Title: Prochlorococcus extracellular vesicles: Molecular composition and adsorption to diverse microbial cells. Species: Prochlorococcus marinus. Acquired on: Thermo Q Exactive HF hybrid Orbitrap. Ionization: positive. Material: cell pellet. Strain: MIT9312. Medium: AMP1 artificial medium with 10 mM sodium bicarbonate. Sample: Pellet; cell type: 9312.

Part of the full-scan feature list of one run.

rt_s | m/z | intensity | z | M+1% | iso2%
1381 | 100.087 | 6.0e5 | - | - | -
1381 | 104.082 | 5.9e5 | - | - | -
1381 | 168.074 | 5.9e5 | - | - | -
1381 | 160.965 | 5.5e5 | - | - | -
1381 | 168.113 | 5.0e5 | - | - | -
1381 | 234.077 | 4.7e5 | - | - | -
1381 | 188.942 | 4.5e5 | - | - | -
1381 | 214.939 | 4.5e5 | - | - | -
1381 | 142.097 | 4.4e5 | - | - | -
1381 | 156.042 | 4.2e5 | - | - | -
1381 | 227.937 | 3.8e5 | - | - | -
1381 | 184.108 | 3.7e5 | - | - | -
1381 | 170.092 | 3.5e5 | - | - | -
1381 | 169.108 | 3.4e5 | - | - | -
1381 | 388.867 | 3.1e5 | - | - | -
1381 | 157.097 | 3.0e5 | - | - | -
1381 | 359.881 | 2.7e5 | - | - | -
1381 | 131.118 | 2.6e5 | - | - | -
1381 | 153.113 | 2.6e5 | - | - | -
1381 | 416.843 | 2.5e5 | - | - | -
1381 | 454.811 | 2.2e5 | - | - | -
1381 | 626.748 | 2.0e5 | - | - | -
1382 | 252.908 | 5.5e5 | - | - | -
1382 | 348.875 | 4.7e5 | - | - | -
1382 | 666.795 | 4.1e5 | - | - | -
1382 | 250.051 | 4.1e5 | - | - | -
1382 | 812.661 | 3.8e5 | - | - | -
1382 | 728.796 | 3.0e5 | - | - | -
1382 | 688.777 | 2.6e5 | - | - | -
1382 | 830.698 | 2.3e5 | - | - | -
1382 | 790.676 | 2.3e5 | - | - | -
1382 | 642.749 | 2.2e5 | - | - | -
1382 | 358.871 | 1.8e5 | - | - | -
1383 | 226.910 | 5.3e5 | - | - | -
1383 | 582.812 | 4.5e5 | - | - | -
1383 | 662.734 | 4.5e5 | - | - | -
1383 | 746.720 | 3.8e5 | - | - | -
1383 | 520.785 | 3.5e5 | - | - | -
1383 | 270.900 | 3.0e5 | - | - | -
1383 | 86.061 | 2.8e5 | - | - | -
1383 | 586.757 | 2.5e5 | - | - | -
1383 | 230.908 | 2.1e5 | - | - | -
1384 | 684.714 | 5.4e5 | - | - | -
1384 | 314.890 | 5.1e5 | - | - | -
1384 | 578.751 | 5.0e5 | - | - | -
1384 | 480.793 | 5.0e5 | - | - | -
1384 | 498.829 | 4.2e5 | - | - | -
1384 | 678.707 | 3.2e5 | - | - | -
1384 | 118.123 | 2.9e5 | - | - | -
1384 | 594.723 | 2.9e5 | - | - | -
1384 | 766.750 | 2.8e5 | - | - | -
1384 | 749.780 | 2.0e5 | - | - | -
1384 | 850.733 | 1.7e5 | - | - | -
1385 | 496.792 | 6.4e5 | - | - | -
1385 | 616.706 | 6.3e5 | - | - | -
1385 | 330.864 | 5.9e5 | - | - | -
1385 | 556.769 | 5.9e5 | - | - | -
1385 | 550.734 | 5.8e5 | - | - | -
1385 | 430.795 | 5.7e5 | - | - | -
1385 | 696.743 | 5.7e5 | - | - | -
1385 | 786.733 | 5.6e5 | - | - | -
1385 | 512.767 | 5.5e5 | - | - | -
1385 | 640.751 | 4.9e5 | - | - | -
1385 | 468.790 | 4.9e5 | - | - | -
1385 | 724.732 | 4.8e5 | - | - | -
1385 | 640.725 | 4.5e5 | - | - | -
1385 | 718.726 | 4.4e5 | - | - | -
1385 | 550.760 | 4.2e5 | - | - | -
1385 | 496.767 | 4.0e5 | - | - | -
1385 | 722.671 | 3.9e5 | - | - | -
1385 | 758.745 | 3.9e5 | - | - | -
1385 | 536.785 | 3.5e5 | - | - | -
1385 | 802.708 | 3.5e5 | - | - | -
1385 | 700.686 | 3.5e5 | - | - | -
1385 | 682.768 | 2.9e5 | - | - | -
1385 | 618.731 | 2.9e5 | - | - | -
1385 | 458.812 | 2.8e5 | - | - | -
1385 | 476.847 | 2.7e5 | - | - | -
1385 | 536.759 | 2.5e5 | - | - | -
1385 | 740.705 | 2.5e5 | - | - | -
1385 | 828.634 | 2.5e5 | - | - | -
1385 | 242.885 | 2.4e5 | - | - | -
1385 | 656.698 | 2.4e5 | - | - | -
1385 | 698.742 | 2.2e5 | - | - | -
1385 | 436.828 | 2.1e5 | - | - | -
1385 | 440.823 | 2.0e5 | - | - | -
1385 | 392.865 | 2.0e5 | - | - | -
1385 | 738.644 | 2.0e5 | - | - | -
1385 | 246.881 | 1.8e5 | - | - | -
1385 | 784.669 | 1.5e5 | - | - | -
1386 | 362.824 | 4.5e5 | - | - | -
1386 | 334.853 | 4.4e5 | - | - | -
1386 | 368.820 | 4.2e5 | - | - | -
1386 | 488.762 | 4.2e5 | - | - | -
1386 | 864.708 | 4.0e5 | - | - | -
1386 | 598.785 | 4.0e5 | - | - | -
1386 | 634.742 | 3.8e5 | - | - | -
1386 | 660.786 | 3.0e5 | - | - | -
1386 | 656.726 | 2.7e5 | - | - | -
1386 | 218.896 | 2.7e5 | - | - | -
1386 | 512.741 | 2.6e5 | - | - | -
1386 | 744.769 | 2.5e5 | - | - | -
1386 | 572.742 | 2.4e5 | - | - | -
1386 | 602.730 | 2.4e5 | - | - | -
1386 | 492.821 | 2.2e5 | - | - | -
1386 | 348.849 | 2.2e5 | - | - | -
1386 | 286.874 | 2.1e5 | - | - | -
1386 | 734.698 | 2.0e5 | - | - | -
1386 | 762.689 | 2.0e5 | - | - | -
1386 | 138.919 | 1.6e5 | - | - | -
1386 | 880.680 | 1.4e5 | - | - | -
1387 | 122.946 | 6.3e5 | - | - | -
1387 | 382.796 | 5.9e5 | - | - | -
1387 | 87.056 | 5.9e5 | - | - | -
1387 | 406.840 | 5.8e5 | - | - | -
1387 | 528.779 | 5.7e5 | - | - | -
1387 | 218.866 | 4.4e5 | - | - | -
1387 | 446.795 | 3.6e5 | - | - | -
1387 | 592.777 | 3.4e5 | - | - | -
1387 | 506.797 | 3.3e5 | - | - | -
1387 | 628.735 | 3.2e5 | - | - | -
1387 | 284.866 | 3.2e5 | - | - | -
1387 | 406.776 | 2.8e5 | - | - | -
1387 | 514.804 | 2.8e5 | - | - | -
1387 | 164.898 | 2.5e5 | - | - | -
1387 | 614.759 | 2.4e5 | - | - | -
1387 | 562.762 | 1.8e5 | - | - | -
1387 | 818.680 | 1.7e5 | - | - | -
1387 | 544.753 | 1.5e5 | - | - | -
1388 | 346.838 | 4.0e5 | - | - | -
1388 | 466.779 | 3.4e5 | - | - | -
1388 | 526.716 | 3.1e5 | - | - | -
1388 | 256.860 | 2.9e5 | - | - | -
1388 | 460.744 | 2.7e5 | - | - | -
1388 | 268.881 | 2.0e5 | - | - | -
1388 | 325.857 | 1.9e5 | - | - | -
1388 | 634.705 | 1.8e5 | - | - | -
1388 | 262.856 | 1.7e5 | - | - | -
1388 | 384.794 | 1.7e5 | - | - | -
1388 | 121.973 | 1.6e5 | - | - | -
1388 | 650.716 | 1.6e5 | - | - | -
1388 | 514.764 | 1.3e5 | - | - | -
1389 | 322.857 | 4.3e5 | - | - | -
1389 | 364.849 | 2.9e5 | - | - | -
1389 | 712.717 | 2.8e5 | - | - | -
1389 | 606.753 | 2.8e5 | - | - | -
1389 | 528.741 | 2.4e5 | - | - | -
1389 | 446.768 | 2.2e5 | - | - | -
1389 | 578.737 | 2.0e5 | - | - | -
1389 | 392.826 | 1.9e5 | - | - | -
1389 | 268.890 | 1.8e5 | - | - | -
1390 | 340.830 | 5.8e5 | - | - | -
1390 | 444.796 | 5.7e5 | - | - | -
1390 | 406.802 | 4.6e5 | - | - | -
1390 | 360.814 | 3.8e5 | - | - | -
1390 | 300.811 | 3.6e5 | - | - | -
1390 | 326.853 | 3.1e5 | - | - | -
1390 | 456.798 | 2.8e5 | - | - | -
1390 | 340.804 | 2.5e5 | - | - | -
1390 | 300.841 | 2.3e5 | - | - | -
1390 | 420.751 | 2.1e5 | - | - | -
1390 | 182.140 | 1.9e5 | - | - | -
1390 | 422.776 | 1.9e5 | - | - | -
1390 | 422.814 | 1.6e5 | - | - | -
1390 | 219.893 | 1.4e5 | - | - | -
1390 | 391.829 | 1.4e5 | - | - | -
1390 | 356.805 | 1.3e5 | - | - | -
1390 | 230.913 | 2.5e5 | - | - | -
1390 | 342.828 | 2.0e5 | - | - | -
1390 | 119.982 | 1.9e5 | - | - | -
1390 | 380.823 | 1.8e5 | - | - | -
1390 | 94.546 | 1.7e5 | - | - | -
1390 | 462.769 | 1.3e5 | - | - | -
1392 | 148.967 | 1.7e5 | - | - | -
1392 | 594.711 | 1.4e5 | - | - | -
1392 | 220.890 | 3.3e5 | - | - | -
1392 | 274.858 | 2.8e5 | - | - | -
1392 | 136.950 | 1.5e5 | - | - | -
1392 | 488.747 | 1.3e5 | - | - | -
1392 | 178.903 | 1.2e5 | - | - | -
1392 | 276.832 | 1.0e5 | - | - | -
1393 | 152.920 | 2.6e5 | - | - | -
1393 | 219.930 | 2.3e5 | - | - | -
1393 | 472.772 | 1.9e5 | - | - | -
1393 | 234.869 | 1.8e5 | - | - | -
1393 | 138.944 | 1.4e5 | - | - | -
1393 | 164.093 | 8.9e4 | - | - | -
1394 | 179.007 | 2.1e5 | - | - | -
1394 | 179.010 | 1.6e5 | - | - | -
1394 | 164.033 | 1.3e5 | - | - | -
1394 | 177.973 | 1.0e5 | - | - | -
1394 | 130.159 | 9.3e4 | - | - | -
1394 | 286.880 | 9.0e4 | - | - | -
1394 | 94.547 | 8.1e4 | - | - | -
1395 | 246.887 | 8.8e4 | - | - | -
1396 | 136.946 | 6.3e5 | 1 | 15 | -
1396 | 177.976 | 1.0e5 | - | - | -
1396 | 179.126 | 6.3e4 | - | - | -
1397 | 137.980 | 4.3e5 | - | - | -
1397 | 203.956 | 3.7e5 | - | - | -
